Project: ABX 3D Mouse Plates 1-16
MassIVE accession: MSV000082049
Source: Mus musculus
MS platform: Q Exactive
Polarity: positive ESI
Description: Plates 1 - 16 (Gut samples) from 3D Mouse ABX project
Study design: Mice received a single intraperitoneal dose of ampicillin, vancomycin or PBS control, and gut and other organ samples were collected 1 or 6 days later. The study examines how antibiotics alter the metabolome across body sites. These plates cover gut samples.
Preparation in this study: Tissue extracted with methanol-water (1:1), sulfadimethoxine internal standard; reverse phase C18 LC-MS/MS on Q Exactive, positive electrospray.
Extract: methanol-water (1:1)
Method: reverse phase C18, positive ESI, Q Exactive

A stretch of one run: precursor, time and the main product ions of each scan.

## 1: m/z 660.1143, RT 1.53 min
220.0290, 37; 238.0399, 101; 246.0065, 59; 256.0495, 66; 264.0182, 844; 265.0217, 43; 282.0288, 999; 283.0315, 45; 300.0382, 38; 453.0613, 895; 454.0641, 77; 471.0722, 52

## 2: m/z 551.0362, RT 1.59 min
79.0568, 34; 97.1293, 37; 186.8361, 42; 201.9502, 37; 238.0400, 78; 264.0188, 905; 271.9120, 41; 282.0288, 999; 283.0325, 36; 365.2358, 37; 405.2224, 40; 453.0623, 743

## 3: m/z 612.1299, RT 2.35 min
70.0656, 30; 72.0809, 23; 86.0968, 99; 110.0715, 37; 222.0451, 96; 230.0127, 56; 240.0546, 31; 248.0235, 999; 266.0339, 963; 267.0358, 28; 288.2282, 26; 421.0712, 973; 422.0736, 36; 439.0807, 36; 451.4835, 35

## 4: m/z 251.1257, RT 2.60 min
66.0830, 55; 70.0655, 119; 84.0808, 64; 86.0965, 63; 107.0491, 66; 251.1260, 999

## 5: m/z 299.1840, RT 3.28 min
70.0656, 134; 84.0441, 60; 86.0968, 294; 110.0707, 61; 299.1809, 999

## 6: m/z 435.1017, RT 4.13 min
137.0605, 25; 188.0361, 29; 228.0483, 999; 229.0555, 759; 230.0611, 75; 389.0969, 29; 417.0916, 37; 435.1017, 329

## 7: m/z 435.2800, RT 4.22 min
56.0519, 32; 70.0655, 34; 121.1018, 31; 125.1090, 32; 137.0602, 56; 228.0483, 156; 229.0564, 129; 269.1474, 913; 270.1512, 51; 435.2838, 999

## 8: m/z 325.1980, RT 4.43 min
95.0856, 44; 97.0652, 58; 250.0622, 38; 293.0809, 48; 325.1991, 999

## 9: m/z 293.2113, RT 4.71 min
55.0549, 36; 67.0547, 70; 67.0985, 32; 69.0705, 63; 71.0859, 159; 79.0544, 55; 81.0340, 60; 81.0704, 94; 93.0703, 94; 95.0493, 204; 95.0859, 240; 99.0809, 88; 105.0703, 46; 107.0858, 89; 109.0653, 53; 109.1019, 56; 119.0856, 70; 121.1019, 71; 133.1009, 41; 135.1168, 50; 137.0601, 61; 137.0964, 43; 145.1023, 69; 149.0970, 52; 151.1121, 999; 163.1118, 56; 165.1279, 49; 177.1282, 79; 275.2014, 226; 293.2100, 569

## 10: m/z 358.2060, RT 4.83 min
56.9654, 56; 81.0701, 24; 107.0859, 21; 109.1014, 21; 317.1792, 401; 317.2134, 21; 318.1836, 24; 335.1901, 999; 336.1938, 65; 353.2004, 161

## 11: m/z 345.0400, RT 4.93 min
58.9955, 82; 86.9900, 34; 121.9535, 18; 228.0488, 24; 241.0440, 286; 258.0047, 441; 299.0311, 626; 300.0344, 33; 313.1062, 35; 345.0372, 999

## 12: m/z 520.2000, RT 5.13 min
73.0180, 46; 79.0549, 43; 84.0437, 43; 86.0969, 47; 146.8499, 51; 148.0044, 204; 241.1234, 43; 370.1366, 999
